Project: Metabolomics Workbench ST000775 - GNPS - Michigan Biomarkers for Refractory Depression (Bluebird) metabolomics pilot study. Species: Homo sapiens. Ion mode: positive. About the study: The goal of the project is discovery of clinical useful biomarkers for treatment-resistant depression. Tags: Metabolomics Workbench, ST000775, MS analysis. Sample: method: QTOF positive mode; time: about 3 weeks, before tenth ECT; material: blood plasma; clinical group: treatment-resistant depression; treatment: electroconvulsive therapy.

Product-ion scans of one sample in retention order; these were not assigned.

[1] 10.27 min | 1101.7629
       MZ         I
-------------------
  116.968         5
  195.036       100
  196.038         2
  429.370        56
  430.381        19
  445.370         5
  621.384         3
  623.402        40
  624.404        11
  639.398         4
 1101.763        93

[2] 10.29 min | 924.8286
       MZ         I
-------------------
  339.288         4
  340.296         2
  429.374       100
  430.381         7
  445.369        24
  575.501         6
  576.508        14
  577.513        18
  578.521        15
  579.526        13
  599.502         4
  600.508         2
  601.518        15
  602.524        19
  603.529        24
  604.538        12
  605.543        13
  623.501         5
  624.507        12
  625.513        19
  626.522         8
  627.530        15
  649.521         2
  650.525         7
  651.525        10
  889.757         3
  907.769        30
  921.827         3

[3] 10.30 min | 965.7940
       MZ         I
-------------------
   59.063         6
  289.292         1
  307.302         1
  427.346         1
  427.369         1
  429.374        28
  430.382        15
  445.368        28
  485.410         1
  488.434        18
  503.422         7
  504.427         3
  801.727         1
  877.734         1
  880.738         1
  905.670         1
  907.715         1
  930.865         1
  962.725         1
  965.805       100

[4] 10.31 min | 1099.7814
       MZ         I
-------------------
  116.968         5
  195.036        88
  904.738         8
  905.750        45
 1099.785       100

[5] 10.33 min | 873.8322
       MZ         I
-------------------
  243.211         4
  261.222        10
  262.225         5
  263.237         4
  313.274         9
  314.278         5
  339.290         6
  523.472         4
  524.476         6
  549.488        16
  550.491        27
  551.502        13
  552.505        22
  573.487        37
  574.490        62
  575.502        58
  576.504        88
  577.518        47
  578.521        74
  599.502        62
  600.505       100
  601.519        15
  602.521        32
  604.537         7
  628.537         8
  838.736        17
  856.745        74
  870.973         8

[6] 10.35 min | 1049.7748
       MZ         I
-------------------
  116.968         6
  195.036        99
  855.733        15
  989.663         2
 1049.768       100

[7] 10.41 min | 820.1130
       MZ         I
-------------------
  147.117         4
  161.136         7
  191.180         5
  219.211         5
  243.219         8
  252.269         4
  254.295         4
  259.233         4
  369.352        92
  369.376         5
  518.528         6
  520.558         6
  521.433         4
  521.461        67
  523.458        20
  523.494        37
  537.489        13
  546.555        16
  547.470       100
  549.487        80
  551.491         6
  575.474         7
  575.495         4
  575.526        31
  577.487         7
  577.503        25
  802.782         5
  802.802        15

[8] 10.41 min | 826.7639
       MZ         I
-------------------
  522.455         1
  523.468         2
  524.474         6
  525.479         8
  526.480         8
  527.420         1
  527.483         5
  549.485         1
  549.502         1
  550.490         6
  551.495        20
  552.499        30
  553.501        25
  554.513         8
  555.516         5
  578.522         2
  579.521         6
  580.526        10
  581.536         6
  609.570         1
  809.726         1
  826.767       100

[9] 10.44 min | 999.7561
       MZ         I
-------------------
  100.113         9
  116.970         5
  195.036       100
  853.725         3
  894.848         4
  929.758         7
  939.766         5
  999.759        86

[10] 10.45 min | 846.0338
       MZ         I
-------------------
  184.070        16
  252.264         9
  524.450        41
  546.556        57
  547.473        51
  548.487       100
  549.483        69
  549.500        30
  550.491        63
  563.500        19
  571.444         9
  572.485        48
  572.558        10
  573.489        66
  573.516        10
  574.477        50
  574.582        10
  575.487        19
  575.515        76
  600.521        58
  600.622        19
  601.494        19
  601.527        15
  787.593        17
  787.606        11
  828.800        17
  828.831        37
  843.056        23

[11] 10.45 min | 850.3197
       MZ         I
-------------------
  548.472         3
  549.488        18
  550.491        38
  551.499        33
  552.506        43
  553.510        16
  575.503        43
  576.507       100
  577.511        52
  578.522        31
  579.525        13
  603.533         3
  604.537         8
  605.539         4
  832.746         2
  833.750         2

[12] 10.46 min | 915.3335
       MZ         I
-------------------
  609.869        15
  610.873        90
  611.880        93
  612.886        70
  613.893        34
  614.896         6
  912.396         4
  915.331       100
